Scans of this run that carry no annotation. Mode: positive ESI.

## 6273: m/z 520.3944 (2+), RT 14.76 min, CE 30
strong (>30%): 117.0910 175.1329 233.1748 264.2688
medium (5-30%): 87.0442 89.0598 99.0805 101.0597 101.0960 108.0858 115.0753 157.1225 166.1283 204.1545 262.1958 291.2169 349.2598 407.3022 503.3676 732.5437
weak (<5%): 81.0702 97.0648 97.4273 118.0946 176.1370 252.2690 512.3781 790.5865

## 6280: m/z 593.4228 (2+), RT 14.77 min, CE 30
strong (>30%): 87.0442
medium (5-30%): 89.0599 101.0596 115.0753 117.0910 133.0860 175.1331 203.1279 233.1751 593.4243
weak (<5%): 88.0478 97.0651 99.0803 101.0962 110.0360 118.0946 131.0701 145.0859 157.1225 163.0965 177.1124 193.0500 195.1230 237.0751 734.5317 792.5693 850.6075 908.6462

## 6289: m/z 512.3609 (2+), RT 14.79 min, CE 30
strong (>30%): 87.0441 89.0598 115.0753 117.0909 133.0861 175.1327 233.1754
medium (5-30%): 71.0861 85.1013 97.4266 99.0803 101.0600 118.0947 131.0704 157.1223 159.0653 176.1364 177.1112 197.0807 204.1537 256.2636 262.1956 283.2630 291.2161 297.1921 327.2008 407.2985 495.3873

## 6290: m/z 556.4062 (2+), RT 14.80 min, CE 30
strong (>30%): 87.0442 89.0598 101.0596 115.0754 117.0910 131.0702 133.0861 175.1329
medium (5-30%): 85.1013 97.0648 97.4242 99.0807 103.0754 108.0854 141.1637 157.1229 171.1013 177.1124 189.1122 229.1422 233.1753 240.1647 247.1543 283.1763 371.2283 538.5120 539.4116 772.5544

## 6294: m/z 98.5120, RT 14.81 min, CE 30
strong (>30%): 67.9204
medium (5-30%): 52.9406 79.0546

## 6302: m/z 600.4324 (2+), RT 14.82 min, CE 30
strong (>30%): 87.0442 89.0598 115.0753 117.0909 175.1330 233.1746
medium (5-30%): 85.1015 97.0649 99.0805 101.0597 101.0961 103.0391 110.0360 131.0702 133.0858 157.1225 176.1361 177.1123 291.2172 349.2591 407.2982 583.4408 718.5048
weak (<5%): 108.0859 193.0490 834.5831 892.6304 903.4526

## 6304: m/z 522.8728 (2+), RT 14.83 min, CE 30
strong (>30%): 81.0313 117.0910 175.1332 186.1240 215.1452 679.4643 737.5009 795.5424 853.5798
medium (5-30%): 97.4269 99.0805 115.0753 157.1033 186.6254 233.1757 244.1657 291.2169 313.1974 389.2509 447.2930 505.3343 563.3770 621.4205 680.4611 738.5067 796.5501 854.5839 911.6206

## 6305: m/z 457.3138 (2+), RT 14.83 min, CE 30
strong (>30%): 457.3117
weak (<5%): 68.6683 84.0410 85.1011 97.4220 97.4275 118.0998 126.8052 145.3318 162.9488 232.0496 298.3753 316.2936 336.0539 379.5836 400.3873 405.5289 515.3176 647.6652

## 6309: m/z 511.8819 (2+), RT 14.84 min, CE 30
strong (>30%): 87.0441 117.0910 175.1330 233.1747
medium (5-30%): 71.0860 85.1014 89.0599 97.0646 97.4231 99.0803 101.0596 101.0963 108.0858 115.0754 118.0942 133.0859 137.1068 157.1226 166.1281 204.1541 291.2172 349.2583 407.3020 495.3883 732.5456
weak (<5%): 79.0651 81.0703 262.1964

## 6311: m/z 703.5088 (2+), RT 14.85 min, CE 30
strong (>30%): 115.0753 117.0909 133.0859 175.1329
medium (5-30%): 97.0647 97.4269 99.0805 101.0598 101.0958 110.0362 131.0700 149.0233 157.1222 176.1360 177.1122 184.0731 193.0494 206.0571 221.1382 233.1749 237.0760 291.2169 349.2584 703.5056 924.6353 982.6768 1040.7306 1098.7590

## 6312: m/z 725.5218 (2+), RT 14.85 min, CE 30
strong (>30%): 115.0753 117.0910 133.0859 175.1329
medium (5-30%): 101.0596 110.0362 118.0945 131.0703 149.0235 157.1225 159.1378 177.1123 184.0445 193.0494 206.0576 233.1752 237.0772 281.1022 291.2173 371.2270 725.5215 910.6255 968.6696 1026.6979 1027.7046 1084.7401 1142.7867 1201.8351

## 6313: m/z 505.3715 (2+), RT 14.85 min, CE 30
strong (>30%): 101.0597
medium (5-30%): 87.0441 117.0908 175.1328 233.1749
weak (<5%): 70.6195 72.1420 76.9577 99.0803 101.0963 102.0633 106.5153 108.5673 115.0756 133.0859 141.0539 147.5174 152.1311 154.2794 178.1435 275.1829 291.2171 367.3372 383.1991 441.8206 450.4443 771.7880

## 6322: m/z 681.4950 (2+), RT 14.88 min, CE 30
strong (>30%): 115.0753 117.0910 133.0860 175.1331
medium (5-30%): 97.0651 99.0804 101.0597 101.0963 110.0361 131.0705 149.0239 157.1226 159.1382 176.1366 177.1121 193.0499 206.0576 233.1752 237.0756 281.1025 283.1758 291.2167 681.4911 880.6144 938.6571 996.7085 1054.7351
weak (<5%): 672.9809

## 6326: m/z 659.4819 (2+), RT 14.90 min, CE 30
strong (>30%): 115.0753 117.0910 175.1330
medium (5-30%): 97.0648 97.4276 99.0805 101.0596 108.0859 110.0363 118.0947 131.0705 133.0858 157.1227 177.1124 193.0498 233.1752 291.2174 894.6307 952.6770 1010.7267 1068.7495
weak (<5%): 101.0963 237.0761 239.1495 262.1961 281.1019 349.2596 895.6356

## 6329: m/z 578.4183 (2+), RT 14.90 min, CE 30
strong (>30%): 87.0441 115.0754 117.0909 175.1328
medium (5-30%): 81.0701 89.0600 94.3747 97.0648 99.0804 101.0597 101.0962 117.0545 131.0705 133.0861 135.2825 157.1226 193.0504 203.7869 233.1758 274.6833 291.2145 349.2601 552.4803 570.4170 735.7689 832.7059

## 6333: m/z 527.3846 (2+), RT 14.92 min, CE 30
strong (>30%): 87.0442
medium (5-30%): 85.1015 89.0599 97.4280 115.0754 117.0911 133.0859 175.1325 203.1277 233.1751 237.0761
weak (<5%): 88.0477 97.0642 97.4212 99.0805 101.0596 101.0961 103.0749 141.1633 157.1228 177.1115 193.0500 261.1704 327.2016 328.2042 510.4090 769.2793 771.6964

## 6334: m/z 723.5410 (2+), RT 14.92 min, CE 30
strong (>30%): 110.0363 115.0754 117.0910 133.0859 175.1330 233.1750
medium (5-30%): 101.0599 101.0961 103.0391 108.0858 131.0703 137.1068 149.0235 157.1224 177.1118 184.0450 193.0498 206.0571 212.6674 237.0753 241.6880 262.1961 281.1017 291.2178 325.1287 349.2594 385.0912 407.3012

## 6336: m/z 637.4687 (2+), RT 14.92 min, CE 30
strong (>30%): 117.0911 175.1330
medium (5-30%): 89.0598 97.0648 99.0803 101.0597 101.0961 115.0754 118.0946 133.0860 157.1224 177.1122 193.0497 233.1749 291.2162 339.2900 349.2576 407.2992 603.5333 637.4744 792.5654 908.6536 966.6953 967.7010 1024.7308
weak (<5%): 110.0363 206.0573 850.6136

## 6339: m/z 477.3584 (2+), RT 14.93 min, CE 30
strong (>30%): 67.9625 71.0860 85.1015 87.0443 89.0595 97.4273 133.0859
medium (5-30%): 76.4189 76.9240 80.5835 89.0547 99.1173 101.0598 117.0908 121.6124 131.0488 168.6343 224.0064 291.6642 389.4751 558.4138 564.3630 680.4338 768.6303 772.3747

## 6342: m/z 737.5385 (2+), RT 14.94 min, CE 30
strong (>30%): 110.0363 115.0754 117.0911 133.0858 175.1329 193.0496 206.0578 233.1749
medium (5-30%): 102.0678 103.0391 118.0940 131.0707 149.0236 157.1226 159.1382 177.1121 184.0446 203.1286 215.1634 221.1381 237.0752 281.1021 291.2163 325.1277 349.2592 369.1571 385.0926 771.9429

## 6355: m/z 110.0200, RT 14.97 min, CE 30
strong (>30%): 67.9125 67.9167 97.4257
medium (5-30%): 53.5490 89.2515 89.9667

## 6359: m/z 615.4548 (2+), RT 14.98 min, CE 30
strong (>30%): 115.0753 117.0910 175.1326
medium (5-30%): 87.0442 89.0599 99.0805 101.0597 108.0855 118.0947 133.0859 157.1225 233.1754 262.1962 291.2173 349.2581 407.3002 615.4586 806.5826 864.6213 922.6620 980.7048
weak (<5%): 97.0648 97.4230 101.0961 606.9432 690.5005 748.5396 772.4481

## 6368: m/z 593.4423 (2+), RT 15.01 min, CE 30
strong (>30%): 117.0910 175.1331
medium (5-30%): 87.0443 89.0599 97.4228 99.0805 101.0597 101.0961 115.0754 157.1224 233.1754 291.2168 349.2577 407.3015 820.5967 878.6374 936.6729
weak (<5%): 97.0650 108.0860 110.0367 131.0704 142.7883 206.9870 223.1550 281.1951 343.5534 593.4352 604.2435

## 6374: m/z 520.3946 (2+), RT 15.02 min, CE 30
strong (>30%): 87.0442 115.0753 117.0910 175.1328 233.1749
medium (5-30%): 79.0651 97.0649 99.0804 101.0961 108.0857 116.0788 118.0941 137.1066 157.1223 204.1542 204.6548 233.6767 241.6891 251.1851 262.1957 291.2168 309.2252 349.2585 367.2697 407.3023 465.3428 503.3692 503.8755

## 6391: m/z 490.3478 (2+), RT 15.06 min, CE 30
strong (>30%): 87.0442
medium (5-30%): 68.1367 97.4257 115.0754 117.0912 175.1333 203.1280
weak (<5%): 88.0476 89.0600 97.0648 99.0806 101.0961 157.1224 159.1385 221.1391 233.1749 279.1806 284.7067 349.2569 395.2638 410.2617 644.4556 702.4981 772.5264

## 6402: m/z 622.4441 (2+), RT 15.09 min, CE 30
strong (>30%): 87.0443 117.0910
medium (5-30%): 89.0598 97.4243 99.0805 101.0599 110.0363 115.0754 133.0857 157.1226 175.1330 203.1280 233.1747 622.4380
weak (<5%): 88.0476 97.0649 101.0961 131.0702 159.1386 163.0971 177.1120 193.0496 195.1221 221.1389 237.0760 253.1644 908.6495 966.6763

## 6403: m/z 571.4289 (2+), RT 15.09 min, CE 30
strong (>30%): 87.0442 115.0755 117.0909 175.1326 233.1744
medium (5-30%): 82.3929 83.3958 89.0600 97.4252 99.0804 101.0598 101.0962 118.0945 133.0861 135.1658 157.1227 159.1385 189.4285 245.5309 274.5741 291.2169 349.2585 356.6361 562.9160 834.6064 892.6604 943.9514 1091.4924

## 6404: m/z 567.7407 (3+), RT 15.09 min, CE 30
strong (>30%): 117.0910 133.0859 175.1329 177.1125 233.1748 738.4838
medium (5-30%): 119.3905 129.8624 157.1228 185.7554 291.2162 333.5331 356.9390 547.3269 663.4114 771.8348 796.5311

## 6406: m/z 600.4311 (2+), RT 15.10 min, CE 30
strong (>30%): 87.0442
medium (5-30%): 89.0600 97.4244 101.0595 115.0753 117.0909 133.0854 175.1331 203.1276 233.1748 283.2630 344.3162
weak (<5%): 97.0646 99.0805 101.0960 135.5312 145.0859 157.1231 193.0485 221.1365 261.1700 291.2174 365.2581 748.5510 771.8715 864.6232 922.6557 1189.0897

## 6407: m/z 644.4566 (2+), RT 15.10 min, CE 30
strong (>30%): 89.0598 115.0752 117.0910 133.0860 175.1328
medium (5-30%): 97.0647 97.4236 99.0806 101.0598 101.0962 110.0363 131.0701 149.0236 157.1224 159.1380 173.1177 177.1123 184.0442 193.0499 206.0578 233.1749 237.0778 239.1495 291.2160 297.1913 302.0812 371.2295 407.2966

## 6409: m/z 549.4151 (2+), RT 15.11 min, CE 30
strong (>30%): 101.0598 115.0754 117.0909 175.1328 233.1752
medium (5-30%): 87.0438 99.0803 101.0960 108.0866 116.0786 131.0703 146.1114 157.1229 204.1544 224.3961 241.6870 262.1965 291.2169 349.2590 407.3044 515.3742 529.6616 537.4248 740.7646 903.8730
weak (<5%): 124.3923 234.1762 240.8634

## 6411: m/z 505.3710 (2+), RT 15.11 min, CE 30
strong (>30%): 87.0442 117.0910
medium (5-30%): 71.0860 85.1014 89.0598 97.4255 99.0804 101.0960 108.0857 115.0753 133.0857 157.1226 175.1330 203.1278 233.1742 291.2143
weak (<5%): 73.0651 76.7276 79.0650 97.0649 205.4752 207.2086 261.1689 262.1954 279.1798 290.3020 337.2201 395.2611

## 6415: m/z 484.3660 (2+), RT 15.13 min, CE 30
strong (>30%): 71.0861 85.1014 89.0598 117.0910 133.0859 636.4163
medium (5-30%): 67.9478 67.9531 69.0705 83.0859 87.0441 97.4248 99.1170 101.0595 111.9353 126.8462 141.1633 177.1124 472.1718 561.3489 578.3734 584.2062 619.3888 694.4557

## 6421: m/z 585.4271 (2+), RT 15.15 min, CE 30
strong (>30%): 87.0442 89.0598 115.0755 117.0910 131.0703 175.1329 233.1751
medium (5-30%): 85.1014 97.0648 99.0805 101.0601 101.0962 103.0753 118.0951 133.0858 157.1224 171.1020 176.1365 189.1121 215.5867 262.1942 269.1846 291.2177 344.4951 349.2581 372.2360 732.5660 929.7871

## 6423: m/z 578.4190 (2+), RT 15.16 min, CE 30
strong (>30%): 87.0442
medium (5-30%): 89.0601 97.4242 99.0805 115.0755 117.0910 175.1336 203.1281 233.1750 820.5976
weak (<5%): 88.0476 97.0649 101.0601 101.0962 133.0862 139.6512 157.1231 261.1700 287.3900 291.2183 300.2905 337.2212 407.3008 508.1093 578.4168 611.8959 762.5604 964.6714

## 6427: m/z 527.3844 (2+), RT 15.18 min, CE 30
strong (>30%): 87.0444 115.0752 117.0910 175.1329 233.1746
medium (5-30%): 73.0654 89.0597 97.0649 97.4221 97.4285 99.0805 101.0592 101.0960 108.0856 118.0942 125.4383 127.5347 142.3645 157.1225 221.0809 255.0348 258.4660 262.1966 291.2173 349.2594 370.5345 384.1938 395.6556

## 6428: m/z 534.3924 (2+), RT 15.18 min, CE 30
strong (>30%): 87.0440 101.0596 117.0909
medium (5-30%): 89.0600 97.4260 99.0804 102.0629 115.0756 157.1232 175.1329 233.1748
weak (<5%): 76.7003 80.1263 97.0655 234.1747 262.1963 323.4515 521.7576 637.8092 918.6144 960.6911

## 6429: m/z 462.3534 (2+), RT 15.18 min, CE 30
strong (>30%): 71.0861 85.1014 89.0597 117.0913 133.0858
medium (5-30%): 68.2829 70.6215 84.2756 87.0441 91.6554 99.1167 104.7382 137.4799 147.5471 215.9873 280.2771 304.3703 306.5868 472.1422 517.3239 592.3892 650.4325 772.0541

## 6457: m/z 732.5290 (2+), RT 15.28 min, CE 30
strong (>30%): 115.0753 117.0910 133.0860 175.1329
medium (5-30%): 101.0598 101.0962 110.0367 157.1224 159.1378 177.1125 193.0501 206.0575 233.1748 237.0755 281.1020 291.2170 325.1275 327.2042 407.2987 808.5676 866.5964 867.6111 924.6428 982.6865 1040.7307 1098.7588 1099.7703 1156.8132

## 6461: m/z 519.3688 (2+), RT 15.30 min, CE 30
strong (>30%): 87.0441
medium (5-30%): 99.0805 115.0754 117.0910 157.1221 175.1330 203.1277
weak (<5%): 88.0472 91.3892 97.7694 101.6593 136.1133 142.8637 153.6858 181.6978 233.1736 279.1819 337.2213 616.8091 771.8809

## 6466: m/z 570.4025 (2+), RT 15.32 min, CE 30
strong (>30%): 87.0441 115.0754 117.0909 175.1327
medium (5-30%): 89.0598 95.0318 97.4211 97.4277 99.0805 133.0857 157.1218 159.0646 233.1743 262.5587 291.2186 395.2614

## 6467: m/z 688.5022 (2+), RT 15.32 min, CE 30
strong (>30%): 115.0754 117.0910 133.0858 175.1330 233.1750
medium (5-30%): 97.0647 99.0804 101.0597 101.0961 108.0856 110.0361 118.0941 119.0858 157.1223 159.1381 176.1357 177.1121 193.0499 239.1482 291.2160 297.1907 349.2601 355.2623 894.6253 952.6689 1010.7084 1068.7542 1126.8016

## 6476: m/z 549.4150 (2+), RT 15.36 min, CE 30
strong (>30%): 87.0441 115.0753 117.0910 175.1329 233.1750
medium (5-30%): 97.4269 99.0802 101.0962 108.0857 118.0941 137.1066 157.1229 166.1275 176.1363 204.1535 212.6673 241.6885 251.1847 262.1962 262.6978 270.7094 291.2167 349.2595 367.2696 407.3021 532.3878 540.9017 848.6216

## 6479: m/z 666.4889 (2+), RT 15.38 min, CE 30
strong (>30%): 115.0752 117.0910 175.1327
medium (5-30%): 97.0652 97.4248 99.0804 101.0600 101.0961 116.9175 118.0939 133.0858 157.1226 177.1119 233.1751 291.2175 311.2090 314.4907 349.2574 415.8223 657.9774 666.4841 792.5695 851.5988 908.6473 966.6966 967.6699 1024.7307 1193.5294

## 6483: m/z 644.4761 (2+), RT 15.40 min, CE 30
strong (>30%): 115.0753 117.0910 175.1329 233.1755
medium (5-30%): 89.0599 97.0646 97.4244 99.0805 101.0601 101.0963 110.0367 116.0793 133.0862 137.1072 157.1226 190.1496 241.6874 270.7114 291.2199 407.3034 452.1559 635.9670 922.6651 980.7056 1080.8201
weak (<5%): 248.9818

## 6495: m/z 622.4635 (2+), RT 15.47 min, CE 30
strong (>30%): 87.0439 115.0753 117.0910 175.1328 233.1739
medium (5-30%): 89.0600 97.0648 97.4209 97.4278 99.0805 101.0598 101.0962 128.6172 157.1224 241.6886 281.1935 291.2176 349.2614 379.2682 408.3060 568.2841 820.5950 878.6296 936.6681 1002.5740 1017.5264 1107.3333 1243.3939

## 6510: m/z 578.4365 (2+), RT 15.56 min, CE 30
strong (>30%): 115.0754 117.0911 175.1328 233.1760
medium (5-30%): 87.0444 97.0647 97.4245 99.0805 101.0596 101.0963 108.0854 116.0792 118.0942 133.0856 157.1224 159.1374 176.1367 204.1524 251.1850 262.1951 291.2161 349.2572 367.2683 407.3003 465.3393 790.5908 848.6228 906.6769

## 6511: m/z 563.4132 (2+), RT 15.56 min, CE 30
strong (>30%): 87.0442 115.0754 117.0910
medium (5-30%): 88.0474 97.4224 97.4296 99.0809 101.0601 116.0792 134.4433 141.3980 157.1229 175.1334 203.1285 213.5832 233.1755 270.7086 284.7068 302.9928 355.1849 414.2800 702.5012 771.8607 818.5734 876.6288 877.6276

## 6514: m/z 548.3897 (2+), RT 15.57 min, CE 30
strong (>30%): 87.0441
medium (5-30%): 97.4220 97.4284 99.0804 115.0752 117.0909 157.1226 175.1326 203.1277 548.3876
weak (<5%): 101.0960 159.1376 221.1400 233.1758 240.2097 255.6848 279.1830 284.7060 291.2175 317.2103 349.2590 395.2620 412.2325 435.2930 453.3046 569.4780 702.5004 818.5696

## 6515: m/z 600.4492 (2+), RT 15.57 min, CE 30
strong (>30%): 87.0441 115.0753 117.0909 175.1330 233.1742
medium (5-30%): 89.0600 97.0646 97.4221 97.4294 99.0806 101.0963 108.0856 124.9545 137.3200 157.1228 179.2182 241.6876 284.2079 291.2155 300.2821 349.2563 390.8668 591.9308 860.9202 1135.3248

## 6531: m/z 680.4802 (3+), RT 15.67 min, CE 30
strong (>30%): 495.2668 551.3287 663.4543
medium (5-30%): 193.0495 233.1749 383.1401 439.2037 607.3923 608.3925 664.4562 680.4805
weak (<5%): 142.3983 143.4114 158.8312 175.1325 188.6296 237.0753 275.1004 440.2109 467.4854 496.2692 529.8024 552.3324 770.2599 805.8679 1257.7045

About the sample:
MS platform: Thermo Scientific Q Exactive Plus
Repository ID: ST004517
